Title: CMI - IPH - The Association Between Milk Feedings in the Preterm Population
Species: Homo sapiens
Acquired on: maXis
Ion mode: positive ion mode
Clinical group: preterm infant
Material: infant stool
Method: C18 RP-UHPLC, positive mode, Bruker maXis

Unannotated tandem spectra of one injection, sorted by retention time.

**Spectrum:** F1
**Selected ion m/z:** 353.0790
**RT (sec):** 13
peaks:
#1 90.9760(76)
#2 126.0918(64)
#3 128.0730(65)
#4 140.0666(51)
#5 173.0421(341)
#6 175.0612(56)
#7 176.0300(166)
#8 203.0520(999)
#9 204.0566(101)
#10 219.0243(77)
#11 233.0779(59)
#12 351.1909(49)

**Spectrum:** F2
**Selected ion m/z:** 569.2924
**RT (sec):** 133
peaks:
#1 164.1071(173)
#2 196.1328(285)
#3 210.1131(81)
#4 230.1386(112)
#5 245.1864(124)
#6 277.1924(55)
#7 323.1967(999)
#8 324.1991(260)
#9 325.2081(49)
#10 353.2081(159)
#11 371.2177(222)
#12 372.2222(63)
#13 389.2270(120)
#14 533.2697(72)

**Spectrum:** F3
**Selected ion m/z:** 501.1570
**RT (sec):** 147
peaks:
#1 131.0028(26)
#2 202.1440(32)
#3 264.1790(79)
#4 271.1245(29)
#5 290.1934(26)
#6 308.2079(125)
#7 317.0832(41)
#8 352.2333(179)
#9 353.2383(42)
#10 396.2571(72)
#11 440.2831(60)
#12 501.1589(999)

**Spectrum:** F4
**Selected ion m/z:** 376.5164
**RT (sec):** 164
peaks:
#1 131.0026(58)
#2 149.0121(66)
#3 149.0630(57)
#4 150.0907(61)
#5 172.0876(226)
#6 198.0655(44)
#7 200.0806(96)
#8 216.0789(145)
#9 243.0880(999)
#10 244.0923(114)
#11 359.1355(52)

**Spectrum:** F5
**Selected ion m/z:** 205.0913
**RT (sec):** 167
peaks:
#1 100.9910(641)
#2 113.0364(100)
#3 119.0021(370)
#4 126.0439(329)
#5 137.0129(113)
#6 139.0519(379)
#7 143.0021(134)
#8 145.0173(819)
#9 148.0559(130)
#10 161.0648(333)
#11 163.0278(999)
#12 181.0389(413)
#13 183.0786(125)
#14 189.0434(513)

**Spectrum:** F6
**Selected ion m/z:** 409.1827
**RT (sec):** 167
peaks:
#1 233.0706(53)
#2 251.0805(52)
#3 277.0985(44)
#4 321.1265(40)
#5 349.1830(273)
#6 350.1843(47)
#7 365.1473(48)
#8 407.1901(999)
#9 409.1836(990)

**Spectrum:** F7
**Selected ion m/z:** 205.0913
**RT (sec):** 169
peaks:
#1 100.9917(668)
#2 113.0370(107)
#3 119.0019(231)
#4 126.0446(355)
#5 135.0471(113)
#6 137.0116(226)
#7 139.0520(418)
#8 145.0170(949)
#9 148.0564(119)
#10 161.0658(552)
#11 163.0278(999)
#12 181.0376(557)
#13 187.0267(105)
#14 189.0441(727)

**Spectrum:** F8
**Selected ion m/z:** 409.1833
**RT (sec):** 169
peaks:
#1 349.1837(439)
#2 350.1878(45)
#3 407.1895(999)
#4 409.1851(137)

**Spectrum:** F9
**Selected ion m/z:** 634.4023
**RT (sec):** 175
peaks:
#1 246.1729(61)
#2 290.1961(45)
#3 308.2047(60)
#4 352.2366(128)
#5 353.2369(46)
#6 365.1349(50)
#7 396.2615(239)
#8 397.2608(70)
#9 440.2872(239)
#10 441.2885(59)
#11 484.3114(159)
#12 485.3145(69)
#13 572.3677(90)
#14 634.4042(999)

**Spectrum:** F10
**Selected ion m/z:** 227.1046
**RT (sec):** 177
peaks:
#1 100.9916(561)
#2 119.0018(381)
#3 137.0130(160)
#4 139.0522(393)
#5 145.0181(791)
#6 148.0569(193)
#7 161.0651(509)
#8 163.0285(999)
#9 181.0389(419)
#10 183.0784(203)
#11 189.0437(641)
#12 205.0912(156)
#13 207.0547(778)
#14 225.0661(160)

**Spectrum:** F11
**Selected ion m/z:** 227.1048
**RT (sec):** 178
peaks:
#1 100.9917(617)
#2 119.0026(424)
#3 126.0442(241)
#4 139.0517(372)
#5 145.0175(843)
#6 148.0574(166)
#7 161.0661(642)
#8 163.0287(999)
#9 181.0385(510)
#10 183.0774(336)
#11 189.0438(732)
#12 205.0924(272)
#13 207.0540(898)
#14 227.1039(162)

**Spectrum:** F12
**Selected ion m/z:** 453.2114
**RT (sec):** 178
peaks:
#1 393.2108(292)
#2 394.2139(53)
#3 451.2167(999)
#4 453.2136(176)

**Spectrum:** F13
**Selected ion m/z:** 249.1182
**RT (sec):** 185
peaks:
#1 100.9921(389)
#2 119.0022(196)
#3 139.0521(274)
#4 145.0182(706)
#5 161.0655(639)
#6 163.0290(825)
#7 181.0392(372)
#8 183.0792(330)
#9 189.0439(765)
#10 205.0907(260)
#11 207.0551(999)
#12 227.1053(360)
#13 233.0706(707)
#14 249.1184(254)

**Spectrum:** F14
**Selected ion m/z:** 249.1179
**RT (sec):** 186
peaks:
#1 100.9916(431)
#2 119.0028(290)
#3 139.0529(314)
#4 145.0181(651)
#5 161.0658(460)
#6 163.0291(999)
#7 181.0388(587)
#8 183.0790(235)
#9 189.0443(435)
#10 205.0918(386)
#11 207.0546(847)
#12 227.1038(299)
#13 233.0713(607)
#14 249.1183(331)

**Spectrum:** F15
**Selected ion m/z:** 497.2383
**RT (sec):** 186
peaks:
#1 437.2376(157)
#2 495.2440(999)
#3 497.2391(206)

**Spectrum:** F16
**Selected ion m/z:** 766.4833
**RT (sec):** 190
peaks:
#1 290.1968(48)
#2 334.2219(22)
#3 378.2516(23)
#4 396.2628(59)
#5 440.2912(73)
#6 484.3155(90)
#7 485.3202(28)
#8 528.3453(116)
#9 529.3467(23)
#10 530.3499(20)
#11 572.3657(97)
#12 573.3625(29)
#13 616.3904(37)
#14 766.4854(999)

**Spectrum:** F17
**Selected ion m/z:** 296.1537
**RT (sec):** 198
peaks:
#1 100.9917(379)
#2 119.0033(458)
#3 145.0184(999)
#4 151.0371(363)
#5 163.0298(705)
#6 181.0384(381)
#7 189.0463(456)
#8 190.0484(379)
#9 207.0547(711)
#10 208.0579(484)
#11 233.0701(929)
#12 251.0849(693)
#13 252.0839(530)
#14 277.0970(487)

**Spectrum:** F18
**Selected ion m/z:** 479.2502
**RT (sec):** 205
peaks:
#1 151.0450(29)
#2 215.0281(23)
#3 337.1729(48)
#4 337.6663(23)
#5 419.2273(37)
#6 477.2328(32)
#7 479.2507(999)

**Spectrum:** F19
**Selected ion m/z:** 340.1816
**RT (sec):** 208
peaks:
#1 86.0970(147)
#2 105.0349(999)
#3 155.0820(304)
#4 163.0258(173)
#5 163.0771(570)
#6 207.0584(151)
#7 209.0810(140)
#8 245.0717(285)
#9 251.0872(214)
#10 277.0963(151)
#11 321.1319(147)
#12 337.6736(169)
#13 338.1762(156)
#14 340.1766(152)

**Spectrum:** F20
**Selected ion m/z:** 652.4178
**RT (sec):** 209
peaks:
#1 89.0612(273)
#2 133.0870(570)
#3 134.0896(57)
#4 177.1139(228)
#5 221.1404(46)
#6 227.0583(41)
#7 263.0825(91)
#8 307.1557(99)
#9 309.1694(65)
#10 337.1085(999)
#11 338.1122(237)
#12 341.1580(51)
#13 415.1749(69)
#14 469.2125(44)

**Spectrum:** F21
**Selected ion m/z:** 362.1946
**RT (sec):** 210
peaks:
#1 89.0610(263)
#2 105.0344(286)
#3 133.0880(219)
#4 163.0759(165)
#5 177.1138(164)
#6 196.0882(188)
#7 207.0548(346)
#8 233.0716(430)
#9 251.0828(371)
#10 277.0987(306)
#11 337.6717(233)
#12 359.1855(200)
#13 359.6868(573)
#14 362.1943(999)

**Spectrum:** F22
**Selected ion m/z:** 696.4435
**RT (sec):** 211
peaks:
#1 87.0455(67)
#2 89.0611(582)
#3 131.0724(74)
#4 133.0875(999)
#5 134.0900(84)
#6 175.0989(70)
#7 177.1132(391)
#8 221.1418(85)
#9 265.1662(44)
#10 679.4171(159)
#11 680.4237(64)
#12 696.4416(81)

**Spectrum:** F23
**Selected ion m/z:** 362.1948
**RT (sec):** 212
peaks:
#1 89.0612(652)
#2 105.0355(994)
#3 131.0010(275)
#4 133.0864(384)
#5 149.0124(342)
#6 163.0767(836)
#7 185.0718(255)
#8 207.0580(235)
#9 233.0698(498)
#10 251.0845(431)
#11 277.1018(419)
#12 359.1844(548)
#13 359.6838(590)
#14 362.1939(999)

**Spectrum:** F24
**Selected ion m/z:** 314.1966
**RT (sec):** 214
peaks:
#1 77.0408(41)
#2 105.0347(428)
#3 107.0504(303)
#4 123.0433(42)
#5 133.0665(100)
#6 149.0616(999)
#7 150.0648(87)
#8 314.1961(140)

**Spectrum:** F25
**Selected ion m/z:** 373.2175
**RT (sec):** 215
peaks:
#1 73.0305(123)
#2 80.0570(53)
#3 89.0613(999)
#4 90.0647(49)
#5 102.0670(88)
#6 105.0340(44)
#7 124.0821(113)
#8 133.0871(788)
#9 149.0630(103)
#10 177.1142(324)
#11 189.0462(46)
#12 221.1400(53)
#13 257.1026(53)
#14 283.0854(56)

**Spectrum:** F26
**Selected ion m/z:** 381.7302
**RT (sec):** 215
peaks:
#1 89.0613(896)
#2 133.0876(656)
#3 163.0297(334)
#4 177.1140(468)
#5 189.0445(583)
#6 196.0911(376)
#7 207.0541(470)
#8 218.1007(641)
#9 233.0728(901)
#10 240.1141(404)
#11 251.0810(822)
#12 277.0986(999)
#13 359.1877(826)
#14 359.6881(340)

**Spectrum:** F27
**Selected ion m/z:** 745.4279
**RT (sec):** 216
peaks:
#1 89.0604(13)
#2 134.0902(9)
#3 178.1148(7)
#4 337.1065(6)
#5 429.1565(11)
#6 431.1732(7)
#7 501.2141(10)
#8 745.4284(999)

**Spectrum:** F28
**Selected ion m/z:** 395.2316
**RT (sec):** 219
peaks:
#1 89.0609(861)
#2 102.0688(164)
#3 105.0363(330)
#4 124.0850(153)
#5 133.0878(999)
#6 149.0611(165)
#7 160.9918(140)
#8 177.1145(483)
#9 179.0030(148)
#10 197.0146(280)
#11 215.0252(130)
#12 267.0570(258)
#13 285.0652(169)
#14 393.2178(190)

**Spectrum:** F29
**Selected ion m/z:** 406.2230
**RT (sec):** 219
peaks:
#1 89.0611(129)
#2 105.0355(217)
#3 133.0879(92)
#4 138.0689(83)
#5 149.0607(108)
#6 195.0896(999)
#7 196.0914(125)
#8 197.0162(58)
#9 197.1308(121)
#10 233.0793(362)
#11 403.2125(68)
#12 403.7152(114)
#13 404.2155(92)
#14 406.2213(533)

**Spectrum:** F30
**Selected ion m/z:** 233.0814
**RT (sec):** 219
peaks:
#1 77.0398(208)
#2 105.0353(999)
#3 106.0372(172)
#4 147.9858(207)
#5 160.9928(510)
#6 165.9977(150)
#7 179.0033(545)
#8 180.0075(149)
#9 197.0141(615)
#10 198.0184(205)
#11 202.0164(190)
#12 215.0242(589)
#13 216.0286(250)
#14 233.0821(541)

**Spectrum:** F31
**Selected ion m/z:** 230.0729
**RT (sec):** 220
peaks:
#1 77.0402(52)
#2 95.0509(48)
#3 105.0351(999)
#4 106.0383(54)
#5 147.9849(60)
#6 149.0616(438)
#7 160.9929(316)
#8 163.0301(46)
#9 165.9955(54)
#10 179.0033(398)
#11 184.0070(61)
#12 197.0143(387)
#13 215.0254(445)

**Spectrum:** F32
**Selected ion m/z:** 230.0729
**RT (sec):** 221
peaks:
#1 77.0393(56)
#2 105.0350(999)
#3 106.0380(58)
#4 149.0613(694)
#5 160.9934(239)
#6 165.9973(52)
#7 179.0031(232)
#8 197.0132(389)
#9 202.0146(46)
#10 215.0236(280)

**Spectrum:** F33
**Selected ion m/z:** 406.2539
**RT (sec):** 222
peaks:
#1 73.0302(285)
#2 80.0573(115)
#3 87.0458(96)
#4 89.0612(999)
#5 102.0688(180)
#6 105.0356(73)
#7 124.0832(125)
#8 133.0869(508)
#9 177.1141(91)
#10 179.0020(76)
#11 195.0911(321)
#12 196.0920(93)
#13 233.0801(236)
#14 285.0715(51)

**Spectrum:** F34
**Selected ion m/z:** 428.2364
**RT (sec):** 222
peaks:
#1 89.0620(127)
#2 133.0876(147)
#3 163.0296(35)
#4 177.1159(65)
#5 207.0558(32)
#6 233.0769(95)
#7 251.0811(89)
#8 262.1288(38)
#9 277.0992(69)
#10 403.2107(39)
#11 425.2254(188)
#12 425.7259(211)
#13 426.2265(67)
#14 428.2351(999)

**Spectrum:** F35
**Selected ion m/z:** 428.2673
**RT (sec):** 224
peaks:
#1 73.0302(332)
#2 80.0565(195)
#3 87.0461(188)
#4 89.0617(999)
#5 90.0641(116)
#6 102.0700(160)
#7 124.0826(160)
#8 131.0702(49)
#9 133.0877(784)
#10 146.0980(71)
#11 155.1062(53)
#12 177.1142(189)
#13 215.0254(50)
#14 233.0822(64)

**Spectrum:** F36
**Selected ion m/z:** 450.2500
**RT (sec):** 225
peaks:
#1 89.0612(121)
#2 133.0879(119)
#3 144.0790(32)
#4 177.1129(84)
#5 207.0578(40)
#6 218.1013(33)
#7 233.0732(65)
#8 251.0853(37)
#9 277.0990(51)
#10 425.2276(43)
#11 447.2402(320)
#12 447.7429(208)
#13 448.2413(56)
#14 450.2491(999)

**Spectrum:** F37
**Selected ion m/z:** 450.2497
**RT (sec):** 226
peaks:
#1 89.0616(245)
#2 124.0816(61)
#3 131.0025(85)
#4 133.0885(253)
#5 144.0766(73)
#6 177.1152(124)
#7 215.0235(65)
#8 233.0789(207)
#9 240.1123(63)
#10 251.0830(121)
#11 277.0987(81)
#12 447.2409(318)
#13 447.7404(262)
#14 450.2499(999)

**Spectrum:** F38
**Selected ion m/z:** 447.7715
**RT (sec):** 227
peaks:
#1 89.0613(805)
#2 102.0679(163)
#3 124.0846(264)
#4 131.0034(125)
#5 133.0887(999)
#6 177.1152(374)
#7 179.0062(121)
#8 191.0630(155)
#9 196.0886(146)
#10 218.1007(123)
#11 233.0801(280)
#12 240.1133(115)
#13 277.1018(209)
#14 321.1246(134)

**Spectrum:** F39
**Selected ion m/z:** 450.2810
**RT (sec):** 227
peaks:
#1 73.0305(281)
#2 80.0557(215)
#3 87.0454(137)
#4 89.0619(999)
#5 90.0649(65)
#6 102.0690(380)
#7 111.0744(90)
#8 124.0821(242)
#9 131.0713(58)
#10 133.0877(958)
#11 177.1142(291)
#12 233.0814(83)
#13 447.2393(54)
#14 447.7474(56)

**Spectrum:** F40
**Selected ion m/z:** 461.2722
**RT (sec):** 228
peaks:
#1 80.0558(101)
#2 87.0449(74)
#3 89.0613(815)
#4 90.0655(64)
#5 102.0699(76)
#6 124.0826(66)
#7 133.0877(999)
#8 134.0923(70)
#9 144.0779(137)
#10 155.1019(58)
#11 177.1135(370)
#12 178.1180(54)
#13 221.1404(61)
#14 233.0809(109)

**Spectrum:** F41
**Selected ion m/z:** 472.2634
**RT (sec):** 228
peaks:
#1 89.0617(95)
#2 133.0873(100)
#3 144.0776(32)
#4 177.1143(72)
#5 218.1003(25)
#6 233.0748(34)
#7 251.0830(19)
#8 277.1021(22)
#9 447.2395(35)
#10 447.7432(21)
#11 469.2534(223)
#12 469.7543(144)
#13 470.2583(43)
#14 472.2629(999)

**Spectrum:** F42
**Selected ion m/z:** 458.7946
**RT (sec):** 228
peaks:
#1 73.0302(64)
#2 87.0461(86)
#3 89.0614(849)
#4 90.0641(69)
#5 102.0686(85)
#6 124.0826(45)
#7 133.0875(999)
#8 144.0797(78)
#9 177.1139(424)
#10 184.1328(60)
#11 221.1448(61)
#12 233.0813(187)
#13 457.2377(41)

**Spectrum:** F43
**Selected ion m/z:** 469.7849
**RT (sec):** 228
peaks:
#1 87.0451(148)
#2 89.0612(640)
#3 133.0879(999)
#4 144.0770(243)
#5 166.0906(153)
#6 177.1133(445)
#7 218.0995(200)
#8 233.0745(262)
#9 240.1146(160)
#10 251.0830(236)
#11 262.1276(201)
#12 277.1001(363)
#13 321.1277(164)
#14 447.2385(203)

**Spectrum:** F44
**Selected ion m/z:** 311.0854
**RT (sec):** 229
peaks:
#1 92.0513(142)
#2 108.0462(408)
#3 127.0520(40)
#4 141.0552(47)
#5 154.0632(108)
#6 155.0710(66)
#7 156.0135(341)
#8 156.0790(999)
#9 157.0814(55)
#10 173.0610(90)
#11 218.0257(86)
#12 230.0829(45)
#13 245.1070(106)
#14 311.0851(149)

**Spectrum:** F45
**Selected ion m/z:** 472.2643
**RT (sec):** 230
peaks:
#1 73.0302(132)
#2 80.0558(216)
#3 87.0461(110)
#4 89.0614(936)
#5 102.0695(210)
#6 115.0774(72)
#7 124.0825(305)
#8 133.0879(999)
#9 177.1145(329)
#10 277.0994(72)
#11 469.2530(169)
#12 469.7621(124)
#13 470.2577(67)
#14 472.2610(717)

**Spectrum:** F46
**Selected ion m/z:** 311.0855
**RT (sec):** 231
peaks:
#1 92.0512(154)
#2 108.0462(429)
#3 127.0520(41)
#4 141.0553(42)
#5 154.0634(107)
#6 155.0709(59)
#7 156.0136(331)
#8 156.0789(999)
#9 157.0814(48)
#10 173.0605(85)
#11 218.0255(69)
#12 230.0834(49)
#13 245.1060(97)
#14 311.0844(117)

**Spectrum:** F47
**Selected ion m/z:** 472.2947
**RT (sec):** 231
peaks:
#1 73.0299(264)
#2 80.0567(278)
#3 87.0457(91)
#4 89.0613(999)
#5 90.0653(57)
#6 102.0693(308)
#7 124.0820(128)
#8 131.0728(65)
#9 133.0875(810)
#10 134.0908(75)
#11 155.1009(57)
#12 177.1139(261)
#13 233.0788(98)
#14 469.2533(69)

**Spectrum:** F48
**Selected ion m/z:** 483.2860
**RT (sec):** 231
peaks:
#1 73.0304(62)
#2 80.0560(94)
#3 87.0457(82)
#4 89.0613(782)
#5 102.0688(148)
#6 124.0826(123)
#7 133.0877(999)
#8 144.0780(74)
#9 155.1012(84)
#10 166.0918(55)
#11 177.1140(395)
#12 179.0033(55)
#13 221.1419(77)
#14 481.2706(94)

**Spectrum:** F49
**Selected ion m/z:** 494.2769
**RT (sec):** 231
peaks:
#1 89.0615(67)
#2 133.0872(101)
#3 144.0787(49)
#4 166.0943(14)
#5 174.0771(13)
#6 177.1137(36)
#7 218.1028(13)
#8 233.0741(17)
#9 277.0999(29)
#10 469.2527(22)
#11 491.2676(122)
#12 491.7689(89)
#13 492.2738(50)
#14 494.2762(999)

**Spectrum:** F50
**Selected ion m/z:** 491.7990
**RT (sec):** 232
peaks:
#1 89.0616(787)
#2 131.0726(113)
#3 133.0872(999)
#4 144.0788(168)
#5 166.0894(121)
#6 177.1156(610)
#7 207.0555(157)
#8 218.1034(144)
#9 221.1431(154)
#10 251.0834(144)
#11 262.1300(150)
#12 277.1004(140)
#13 331.1841(127)
#14 469.2527(152)

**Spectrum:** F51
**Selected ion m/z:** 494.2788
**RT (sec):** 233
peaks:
#1 73.0310(259)
#2 80.0568(150)
#3 87.0455(125)
#4 89.0616(962)
#5 90.0640(69)
#6 102.0695(300)
#7 111.0748(69)
#8 124.0827(245)
#9 133.0879(999)
#10 155.1004(114)
#11 177.1140(222)
#12 491.2669(88)
#13 491.7653(80)
#14 494.2779(603)

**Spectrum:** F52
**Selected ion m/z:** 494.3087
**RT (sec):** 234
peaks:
#1 71.0510(72)
#2 73.0314(244)
#3 80.0564(168)
#4 87.0463(124)
#5 89.0615(999)
#6 102.0694(260)
#7 111.0751(75)
#8 124.0829(193)
#9 131.0728(80)
#10 133.0880(784)
#11 134.0915(85)
#12 177.1143(198)
#13 491.2617(88)
#14 491.7678(70)

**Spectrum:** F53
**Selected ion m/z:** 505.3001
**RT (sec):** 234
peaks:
#1 80.0562(55)
#2 89.0615(999)
#3 90.0646(69)
#4 102.0701(69)
#5 124.0838(49)
#6 133.0881(975)
#7 144.0796(75)
#8 166.0915(78)
#9 177.1144(347)
#10 178.1197(62)
#11 215.0291(54)
#12 221.1427(94)
#13 331.1770(76)
#14 437.2391(59)

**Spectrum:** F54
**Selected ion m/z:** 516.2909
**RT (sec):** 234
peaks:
#1 89.0623(88)
#2 102.0691(13)
#3 133.0876(111)
#4 144.0786(26)
#5 166.0910(19)
#6 177.1135(50)
#7 193.0535(14)
#8 251.0837(14)
#9 277.0995(21)
#10 318.1762(11)
#11 513.2827(128)
#12 513.7844(75)
#13 514.2889(31)
#14 516.2905(999)

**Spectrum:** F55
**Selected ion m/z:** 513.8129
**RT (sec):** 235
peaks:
#1 73.0305(75)
#2 80.0557(81)
#3 87.0456(50)
#4 89.0614(534)
#5 102.0691(196)
#6 103.0404(65)
#7 124.0828(164)
#8 131.0729(71)
#9 133.0882(999)
#10 144.0775(56)
#11 177.1144(284)
#12 195.0916(49)
#13 240.1154(67)
#14 469.2586(45)

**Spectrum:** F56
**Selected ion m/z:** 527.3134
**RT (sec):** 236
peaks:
#1 73.0310(68)
#2 80.0559(73)
#3 87.0465(60)
#4 89.0616(680)
#5 102.0697(149)
#6 124.0833(97)
#7 131.0716(69)
#8 133.0883(999)
#9 144.0790(158)
#10 166.0929(95)
#11 175.0975(58)
#12 177.1145(604)
#13 221.1419(142)
#14 525.2963(58)

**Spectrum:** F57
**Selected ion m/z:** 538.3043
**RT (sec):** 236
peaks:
#1 89.0619(49)
#2 133.0882(77)
#3 144.0788(43)
#4 166.0922(19)
#5 177.1144(56)
#6 221.1419(18)
#7 233.0725(15)
#8 277.0982(13)
#9 337.1074(11)
#10 535.2949(110)
#11 535.7966(76)
#12 536.3002(36)
#13 536.8009(10)
#14 538.3044(999)

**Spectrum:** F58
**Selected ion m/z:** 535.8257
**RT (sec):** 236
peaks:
#1 89.0616(810)
#2 102.0690(109)
#3 131.0717(96)
#4 133.0883(999)
#5 144.0784(399)
#6 166.0922(175)
#7 177.1144(535)
#8 188.1061(92)
#9 196.0884(118)
#10 221.1412(166)
#11 233.0791(89)
#12 277.1010(177)
#13 337.1107(111)
#14 513.2777(148)

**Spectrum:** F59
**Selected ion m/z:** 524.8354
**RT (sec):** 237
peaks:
#1 87.0463(90)
#2 89.0613(779)
#3 102.0690(103)
#4 124.0827(99)
#5 131.0723(64)
#6 133.0878(999)
#7 134.0938(59)
#8 144.0793(226)
#9 177.1144(383)
#10 181.0539(93)
#11 221.1411(121)
#12 277.0983(59)
#13 337.1096(59)
#14 523.2817(101)

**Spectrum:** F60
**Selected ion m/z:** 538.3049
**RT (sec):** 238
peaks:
#1 73.0306(72)
#2 87.0464(61)
#3 89.0619(547)
#4 102.0695(147)
#5 124.0820(214)
#6 133.0879(753)
#7 134.0905(43)
#8 146.0956(49)
#9 155.1017(56)
#10 177.1151(279)
#11 221.1409(44)
#12 535.2946(79)
#13 535.7953(44)
#14 538.3048(999)

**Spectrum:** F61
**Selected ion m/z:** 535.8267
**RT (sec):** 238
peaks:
#1 73.0309(96)
#2 80.0567(194)
#3 87.0458(138)
#4 89.0617(768)
#5 102.0691(367)
#6 111.0743(54)
#7 124.0827(232)
#8 133.0880(999)
#9 134.0912(57)
#10 146.0949(54)
#11 155.1033(101)
#12 177.1152(265)

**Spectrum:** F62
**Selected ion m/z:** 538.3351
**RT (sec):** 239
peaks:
#1 73.0306(137)
#2 80.0563(147)
#3 87.0460(90)
#4 89.0613(919)
#5 102.0688(263)
#6 124.0820(194)
#7 131.0724(82)
#8 133.0875(999)
#9 134.0921(120)
#10 155.1015(75)
#11 177.1150(310)
#12 178.1175(81)
#13 337.1113(85)
#14 535.2931(87)

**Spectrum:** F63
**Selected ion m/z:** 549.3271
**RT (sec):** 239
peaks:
#1 73.0292(74)
#2 89.0617(630)
#3 102.0699(119)
#4 124.0814(99)
#5 131.0723(70)
#6 133.0882(999)
#7 134.0943(96)
#8 144.0788(270)
#9 166.0945(101)
#10 177.1143(405)
#11 188.1057(70)
#12 233.0810(144)
#13 337.1106(541)
#14 338.1117(93)

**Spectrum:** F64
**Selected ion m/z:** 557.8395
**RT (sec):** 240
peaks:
#1 73.0306(99)
#2 80.0550(97)
#3 89.0616(936)
#4 102.0697(178)
#5 124.0834(237)
#6 131.0741(92)
#7 133.0883(999)
#8 134.0908(93)
#9 144.0784(206)
#10 146.0956(119)
#11 166.0927(119)
#12 177.1154(554)
#13 221.1414(124)
#14 535.2921(99)

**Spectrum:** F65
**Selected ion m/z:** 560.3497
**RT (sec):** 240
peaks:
#1 73.0305(255)
#2 80.0568(143)
#3 87.0464(93)
#4 89.0615(999)
#5 90.0649(76)
#6 102.0698(404)
#7 124.0827(264)
#8 133.0879(958)
#9 134.0908(123)
#10 146.0954(72)
#11 155.1027(121)
#12 177.1147(348)
#13 221.1424(74)
#14 557.3027(95)

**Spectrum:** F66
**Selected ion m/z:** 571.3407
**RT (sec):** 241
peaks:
#1 80.0573(104)
#2 87.0463(104)
#3 89.0620(840)
#4 102.0694(140)
#5 124.0833(109)
#6 131.0729(94)
#7 133.0880(999)
#8 134.0920(94)
#9 144.0788(204)
#10 155.1024(110)
#11 166.0932(76)
#12 177.1151(583)
#13 221.1411(142)
#14 569.3245(83)

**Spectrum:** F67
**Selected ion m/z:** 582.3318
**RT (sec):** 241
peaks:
#1 89.0613(35)
#2 133.0876(82)
#3 144.0792(45)
#4 166.0936(24)
#5 177.1141(48)
#6 210.1216(8)
#7 221.1470(12)
#8 233.0744(8)
#9 287.1532(8)
#10 337.1078(15)
#11 579.3232(75)
#12 579.8230(50)
#13 580.3237(26)
#14 582.3314(999)

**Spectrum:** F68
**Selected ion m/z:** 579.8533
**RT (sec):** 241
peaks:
#1 87.0470(75)
#2 89.0622(565)
#3 102.0694(78)
#4 133.0888(999)
#5 144.0799(392)
#6 146.0971(115)
#7 166.0928(276)
#8 177.1155(637)
#9 188.1073(148)
#10 221.1409(252)
#11 240.1142(93)
#12 337.1150(146)
#13 349.1906(93)
#14 557.3073(90)

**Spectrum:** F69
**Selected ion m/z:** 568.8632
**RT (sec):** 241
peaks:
#1 73.0304(122)
#2 87.0467(187)
#3 89.0618(752)
#4 90.0652(88)
#5 102.0691(159)
#6 111.0748(86)
#7 133.0881(999)
#8 144.0796(211)
#9 155.1029(105)
#10 177.1151(619)
#11 184.0776(103)
#12 221.1398(158)
#13 337.1138(182)
#14 567.3105(108)

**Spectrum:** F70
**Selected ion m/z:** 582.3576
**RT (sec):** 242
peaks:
#1 80.0574(93)
#2 87.0461(90)
#3 89.0615(662)
#4 102.0698(295)
#5 117.0943(62)
#6 124.0830(223)
#7 133.0882(999)
#8 134.0907(64)
#9 144.0783(105)
#10 155.1017(106)
#11 177.1152(371)
#12 337.1100(72)
#13 579.3297(99)
#14 579.8296(109)

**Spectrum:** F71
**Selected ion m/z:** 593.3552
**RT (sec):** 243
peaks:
#1 80.0563(60)
#2 87.0452(49)
#3 89.0618(647)
#4 102.0703(124)
#5 124.0835(109)
#6 131.0742(46)
#7 133.0882(999)
#8 144.0795(227)
#9 155.1007(49)
#10 166.0922(98)
#11 177.1149(525)
#12 221.1410(99)
#13 337.1110(56)
#14 365.1394(47)

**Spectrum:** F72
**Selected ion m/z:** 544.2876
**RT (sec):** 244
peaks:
#1 89.0624(63)
#2 99.0458(40)
#3 133.0882(97)
#4 144.0780(44)
#5 145.0521(200)
#6 166.0922(30)
#7 174.0754(52)
#8 177.1151(73)
#9 233.0791(30)
#10 337.1104(63)
#11 437.2423(29)
#12 494.2752(51)
#13 525.2991(33)
#14 544.2864(999)

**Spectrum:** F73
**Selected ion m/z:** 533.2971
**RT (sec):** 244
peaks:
#1 89.0620(545)
#2 99.0456(155)
#3 133.0874(636)
#4 144.0798(119)
#5 145.0519(999)
#6 146.0547(156)
#7 166.0906(99)
#8 177.1152(245)
#9 187.1348(127)
#10 337.1121(101)
#11 437.2486(104)
#12 481.2668(101)
#13 525.2961(100)
#14 533.3041(131)

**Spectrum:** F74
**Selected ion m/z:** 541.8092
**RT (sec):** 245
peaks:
#1 89.0622(730)
#2 99.0463(170)
#3 111.0451(168)
#4 133.0885(718)
#5 145.0520(999)
#6 146.0547(170)
#7 177.1154(298)
#8 201.1173(192)
#9 252.9234(199)
#10 261.1335(156)
#11 270.9357(299)
#12 337.1122(194)
#13 437.2343(157)
#14 525.2930(253)

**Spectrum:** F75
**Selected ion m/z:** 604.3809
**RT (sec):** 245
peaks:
#1 73.0316(169)
#2 80.0583(86)
#3 87.0467(140)
#4 89.0619(637)
#5 90.0650(112)
#6 102.0698(212)
#7 113.0639(110)
#8 124.0847(183)
#9 133.0889(999)
#10 146.0966(102)
#11 155.1052(146)
#12 177.1152(222)
#13 601.3354(92)
#14 601.8447(90)

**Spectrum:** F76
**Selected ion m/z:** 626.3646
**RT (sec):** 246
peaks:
#1 89.0624(42)
#2 133.0900(90)
#3 177.1165(47)
#4 479.0060(44)
#5 541.0240(109)
#6 622.0432(45)
#7 623.0468(999)
#8 624.0488(263)
#9 626.3639(231)

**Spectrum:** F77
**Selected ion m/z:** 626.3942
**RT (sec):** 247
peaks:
#1 89.0630(45)
#2 133.0892(52)
#3 541.0233(101)
#4 622.0425(45)
#5 623.0464(999)
#6 624.0488(274)

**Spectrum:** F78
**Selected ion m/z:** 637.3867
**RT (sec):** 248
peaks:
#1 89.0623(633)
#2 102.0715(120)
#3 133.0896(999)
#4 144.0777(90)
#5 166.0931(164)
#6 177.1161(513)
#7 188.1078(123)
#8 221.1475(92)
#9 323.1541(96)
#10 325.1699(104)
#11 337.1169(199)
#12 337.2067(92)
#13 557.2367(97)
#14 635.3404(127)

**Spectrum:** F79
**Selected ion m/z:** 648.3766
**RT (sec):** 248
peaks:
#1 80.0575(32)
#2 89.0623(85)
#3 124.0832(102)
#4 133.0888(260)
#5 134.0945(35)
#6 144.0826(48)
#7 157.0222(40)
#8 177.1144(95)
#9 221.1410(32)
#10 337.1121(452)
#11 338.1180(58)
#12 645.3652(47)
#13 645.8699(58)
#14 648.3779(999)

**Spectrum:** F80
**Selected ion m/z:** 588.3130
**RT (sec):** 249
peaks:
#1 89.0616(115)
#2 99.0465(28)
#3 133.0883(172)
#4 144.0789(36)
#5 145.0515(251)
#6 166.0918(37)
#7 174.0747(27)
#8 177.1128(60)
#9 233.1072(25)
#10 251.0876(29)
#11 437.2438(35)
#12 538.3051(55)
#13 558.0254(26)
#14 588.3121(999)

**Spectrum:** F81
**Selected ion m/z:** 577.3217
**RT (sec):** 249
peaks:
#1 89.0617(365)
#2 99.0444(218)
#3 124.0826(127)
#4 133.0883(632)
#5 145.0514(927)
#6 146.0569(127)
#7 169.1224(116)
#8 177.1149(263)
#9 187.1354(999)
#10 233.1030(141)
#11 365.1422(387)
#12 481.2701(199)
#13 574.6426(113)
#14 577.3154(149)

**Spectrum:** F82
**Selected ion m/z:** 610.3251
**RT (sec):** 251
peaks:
#1 89.0623(81)
#2 99.0449(27)
#3 133.0875(152)
#4 144.0784(37)
#5 145.0515(225)
#6 166.0938(45)
#7 177.1139(92)
#8 189.0780(32)
#9 337.1100(51)
#10 391.1716(26)
#11 525.2917(23)
#12 560.3182(38)
#13 607.3367(62)
#14 610.3233(999)

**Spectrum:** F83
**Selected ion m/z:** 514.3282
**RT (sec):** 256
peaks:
#1 89.0609(182)
#2 123.0437(108)
#3 139.0098(79)
#4 195.0993(124)
#5 215.1300(999)
#6 216.1336(172)
#7 233.0762(100)
#8 237.1093(82)
#9 249.1133(87)
#10 251.0824(86)
#11 267.1642(84)
#12 303.1891(92)
#13 511.2787(150)
#14 511.6195(174)

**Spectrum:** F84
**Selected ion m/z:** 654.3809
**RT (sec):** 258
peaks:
#1 89.0614(100)
#2 133.0885(77)
#3 145.0506(159)
#4 177.1151(118)
#5 184.0733(66)
#6 335.1840(83)
#7 337.1092(999)
#8 337.1638(50)
#9 338.1095(193)
#10 339.1540(60)
#11 341.1649(62)
#12 365.1424(80)
#13 481.2663(51)
#14 651.3644(63)

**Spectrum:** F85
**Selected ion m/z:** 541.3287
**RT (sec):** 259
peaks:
#1 125.0986(61)
#2 133.0863(53)
#3 144.0795(50)
#4 149.0602(47)
#5 157.0194(59)
#6 197.1198(123)
#7 209.0822(54)
#8 215.1305(999)
#9 216.1351(187)
#10 217.0834(41)
#11 259.1586(189)
#12 303.1822(84)
#13 337.1100(41)

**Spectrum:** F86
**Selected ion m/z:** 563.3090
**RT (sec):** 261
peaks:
#1 133.0887(49)
#2 137.0609(44)
#3 153.0267(37)
#4 193.0836(35)
#5 213.1240(40)
#6 233.0840(47)
#7 239.0844(34)
#8 337.1084(128)
#9 338.1134(34)
#10 561.3292(107)
#11 563.3115(999)

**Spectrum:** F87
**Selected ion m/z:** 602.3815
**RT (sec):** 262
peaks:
#1 89.0614(54)
#2 133.0873(79)
#3 197.1185(74)
#4 215.1304(999)
#5 216.1344(182)
#6 241.1455(48)
#7 259.1575(201)
#8 260.1581(46)
#9 303.1837(180)
#10 365.1418(66)
#11 567.3458(52)

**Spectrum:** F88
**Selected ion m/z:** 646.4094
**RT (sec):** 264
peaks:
#1 133.0879(123)
#2 215.1301(999)
#3 216.1345(131)
#4 241.1453(54)
#5 259.1578(196)
#6 303.1840(124)
#7 337.1102(76)
#8 347.2101(71)
#9 391.2361(49)

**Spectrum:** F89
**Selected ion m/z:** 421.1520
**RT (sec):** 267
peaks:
#1 98.9767(33)
#2 123.0805(34)
#3 131.0015(56)
#4 149.0130(40)
#5 175.0324(36)
#6 184.1736(82)
#7 197.0156(46)
#8 199.1359(134)
#9 261.1125(80)
#10 419.2433(118)
#11 421.1526(999)

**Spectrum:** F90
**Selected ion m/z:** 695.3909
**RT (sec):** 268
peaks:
#1 137.0599(22)
#2 209.0834(15)
#3 337.1065(19)
#4 459.2309(16)
#5 693.4026(25)
#6 695.3905(999)

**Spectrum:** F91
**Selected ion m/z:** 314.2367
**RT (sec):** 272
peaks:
#1 85.0303(347)
#2 86.0334(43)
#3 105.0352(394)
#4 121.0670(58)
#5 123.1196(53)
#6 144.1063(50)
#7 149.0615(586)
#8 150.0669(42)
#9 195.1890(51)
#10 312.2184(999)
#11 314.2341(88)
